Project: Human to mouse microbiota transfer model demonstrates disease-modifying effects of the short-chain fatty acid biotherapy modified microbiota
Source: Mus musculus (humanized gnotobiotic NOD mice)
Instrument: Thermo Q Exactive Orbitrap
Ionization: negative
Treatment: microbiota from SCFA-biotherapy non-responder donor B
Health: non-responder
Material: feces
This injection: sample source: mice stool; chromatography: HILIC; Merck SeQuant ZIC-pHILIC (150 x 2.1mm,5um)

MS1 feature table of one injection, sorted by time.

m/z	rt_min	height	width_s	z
146.9659	11.57	4.1e5	14	-
232.0825	11.59	8.8e5	64	-
124.9913	11.59	5.4e5	13	-
203.0132	11.59	4.2e5	12	-
343.1625	11.60	1.1e6	17	1
121.0293	11.60	7.3e5	18	-
225.0644	11.60	4.9e5	20	-
303.1199	11.60	4.8e5	62	-
285.0941	11.60	3.5e5	17	-
216.1134	11.62	2.2e6	17	-
283.0784	11.62	1.6e6	14	-
197.0455	11.62	6.9e5	23	-
740.4932	11.62	5.3e5	22	-
385.1100	11.62	5.1e5	18	-
390.1750	11.62	3.2e5	20	-
259.1299	11.64	2.0e6	29	1
414.1392	11.64	5.4e5	28	-
378.1399	11.64	3.7e5	40	-
321.0615	11.64	3.5e5	25	-
238.0954	11.64	2.8e5	20	-
187.1087	11.65	7.7e5	14	-
129.0193	11.65	6.5e5	24	-
311.0763	11.65	2.7e5	27	-
185.0567	11.67	8.6e5	18	-
223.0721	11.67	3.2e5	18	-
160.0978	11.67	2.6e5	13	-
147.0298	11.68	8.9e5	18	-
528.2889	11.68	2.8e5	27	-
266.0893	11.70	2.5e6	23	-
268.0942	11.70	3.3e5	18	-
275.0894	11.70	3.1e5	57	-
455.1667	11.71	7.7e5	23	1
256.0593	11.71	3.0e5	17	-
172.9912	11.73	3.5e5	19	-
272.0895	11.73	3.2e5	15	-
223.0613	11.73	2.9e5	24	-
211.0281	11.74	2.1e6	14	-
133.0505	11.74	5.2e5	27	-
334.1143	11.74	3.4e5	70	-
138.0675	11.74	3.0e5	17	-
307.1038	11.76	6.8e5	71	-
269.0782	11.76	3.1e5	18	-
480.1764	11.76	2.9e5	27	-
373.1733	11.77	8.3e5	69	-
175.0723	11.77	7.0e5	34	-
153.0391	11.79	8.9e5	17	-
217.0356	11.79	5.5e5	26	-
167.0348	11.79	5.0e5	18	-
263.0229	11.79	3.8e5	28	-
313.0562	11.80	9.6e5	21	-
322.1153	11.80	9.2e5	25	1
535.1084	11.80	6.4e5	20	-
138.0560	11.80	4.9e5	44	-
247.0819	11.80	4.1e5	21	-
318.0830	11.82	1.9e6	19	-
151.0260	11.82	9.3e5	14	-
471.2677	11.82	5.6e5	15	1
164.0353	11.82	3.4e5	21	-
225.0991	11.83	1.5e6	15	-
274.1409	11.83	1.4e6	17	1
286.1884	11.83	1.0e6	32	-
349.1614	11.83	3.8e5	17	-
293.0879	11.85	8.6e5	107	-
329.1470	11.85	4.6e5	17	-
358.0918	11.85	3.7e5	15	-
298.0915	11.85	3.4e5	34	-
360.1281	11.85	2.6e5	48	-
242.0780	11.87	1.5e6	15	-
152.9957	11.87	5.3e5	15	-
416.2141	11.87	5.2e5	22	-
347.1149	11.87	3.4e5	27	-
415.1741	11.87	3.3e5	51	-
350.1089	11.87	2.8e5	23	-
342.1172	11.88	1.1e6	25	-
355.1078	11.88	7.3e5	28	-
256.0939	11.88	7.1e5	33	-
237.0404	11.88	2.6e5	62	-
220.0394	11.90	1.3e6	14	-
432.1503	11.90	5.1e5	64	-
258.1095	11.90	4.8e5	38	-
453.1505	11.90	4.5e5	18	-
319.1152	11.90	3.9e5	27	-
273.1092	11.91	1.0e6	35	-
259.0822	11.91	9.1e5	21	-
345.1097	11.91	4.5e5	26	-
182.9967	11.91	3.0e5	14	-
290.0542	11.93	3.3e5	13	-
252.0991	11.93	2.6e5	17	-
174.0407	11.93	2.6e5	28	-
317.0814	11.94	1.4e6	14	-
431.0823	11.94	7.1e5	27	-
234.0379	11.94	4.6e5	28	-
311.1370	11.94	3.7e5	16	-
251.0772	11.96	2.4e6	48	-
271.0936	11.96	5.5e5	31	-
209.0186	11.96	3.4e5	9	-
343.1227	11.96	3.2e5	17	-
146.0822	11.96	2.9e5	27	-
368.0984	11.96	2.8e5	17	-
144.0301	11.97	4.4e5	16	-
323.0447	11.97	3.9e5	31	-
399.1511	11.97	3.6e5	25	-
312.0701	11.99	6.5e5	18	-
425.1673	11.99	6.1e5	19	1
250.0389	11.99	5.6e5	16	-
178.0509	11.99	5.2e5	17	-
203.0324	12.00	1.3e6	14	-
113.0355	12.00	4.0e5	23	-
160.0402	12.00	3.3e5	30	-
135.0450	12.00	3.2e5	32	-
374.0706	12.00	2.8e5	12	-
222.0404	12.02	1.8e6	16	1
238.0580	12.02	9.4e5	17	-
232.0284	12.02	5.1e5	16	-
176.0352	12.03	7.2e5	13	-
215.0925	12.03	6.8e5	100	-
274.0554	12.03	5.6e5	14	-
173.0818	12.05	9.0e5	27	-
204.0297	12.05	8.4e5	39	-
213.0769	12.05	4.3e5	18	-
420.1611	12.05	3.1e5	38	-
297.1454	12.05	2.7e5	17	-
222.0982	12.06	1.3e6	16	-
376.0873	12.06	4.6e5	26	-
108.0454	12.06	3.5e5	16	-
240.0539	12.06	2.9e5	18	-
515.1987	12.06	2.7e5	70	-
302.1230	12.06	2.7e5	26	-
283.0392	12.08	2.2e6	15	-
147.0662	12.08	3.4e5	16	-
215.1399	12.08	2.6e5	14	-
149.0340	12.09	4.2e5	7	-
225.0494	12.09	3.9e5	26	-
377.1177	12.09	2.9e5	14	-
165.0766	12.11	5.5e5	16	-
258.1821	12.11	5.5e5	29	-
317.0991	12.11	3.3e5	41	-
204.0707	12.11	3.0e5	24	-
231.0873	12.13	1.3e6	52	-
243.1238	12.13	6.4e5	47	-
347.0961	12.13	5.4e5	20	-
370.1354	12.13	2.6e5	21	-
244.0461	12.14	2.3e6	14	-
324.1013	12.14	1.0e6	36	1
162.0308	12.14	8.8e5	22	-
186.0766	12.14	5.8e5	26	-
277.1162	12.14	4.8e5	16	-
198.0770	12.14	4.3e5	30	-
87.0085	12.14	3.5e5	10	-
473.1497	12.14	3.3e5	29	-
445.1480	12.14	2.9e5	34	-
140.0352	12.14	2.9e5	26	-
470.1513	12.14	2.7e5	18	-
119.0348	12.16	2.2e6	24	-
149.0658	12.16	3.1e5	6	-
299.1363	12.16	2.6e5	20	-
149.0579	12.17	4.6e5	11	-
359.1195	12.17	3.4e5	14	-
269.1255	12.17	2.9e5	12	-
429.1520	12.17	2.7e5	20	-
372.0256	12.19	1.4e6	16	1
276.1086	12.19	1.1e6	47	-
171.0281	12.19	6.7e5	23	-
407.1659	12.19	3.4e5	30	-
347.1459	12.19	3.4e5	68	-
149.0249	12.19	3.0e5	24	-
246.1093	12.19	2.6e5	28	-
203.0924	12.20	1.3e6	24	-
329.1100	12.20	7.6e5	14	-
190.0544	12.20	6.1e5	18	-
308.1000	12.20	5.7e5	27	-
244.0936	12.20	5.4e5	19	-
256.1385	12.20	4.9e5	16	-
237.0878	12.20	4.6e5	23	-
180.0383	12.20	3.9e5	20	-
519.1948	12.20	3.1e5	32	-
202.0826	12.20	2.9e5	39	-
101.0242	12.22	1.8e6	19	-
316.1154	12.22	8.8e5	21	-
421.1353	12.22	8.0e5	22	-
345.0804	12.22	6.3e5	42	-
284.0759	12.22	4.6e5	73	-
336.0974	12.22	3.4e5	13	-
441.1518	12.22	3.3e5	25	-
242.0520	12.22	2.5e5	7	-
337.0944	12.23	1.3e6	13	-
307.0854	12.23	1.2e6	20	-
367.1044	12.23	9.6e5	13	-
170.9967	12.23	9.4e5	15	-
128.0716	12.23	8.3e5	17	-
268.0130	12.23	5.9e5	15	-
328.1157	12.23	4.0e5	29	-
299.0998	12.23	3.8e5	23	-
395.1193	12.23	3.4e5	19	-
218.9944	12.23	3.0e5	18	-
263.0374	12.23	2.8e5	15	-
366.1074	12.23	2.8e5	15	-
409.0418	12.25	2.4e6	58	-
219.0508	12.25	6.9e5	24	-
145.0617	12.25	4.3e5	19	-
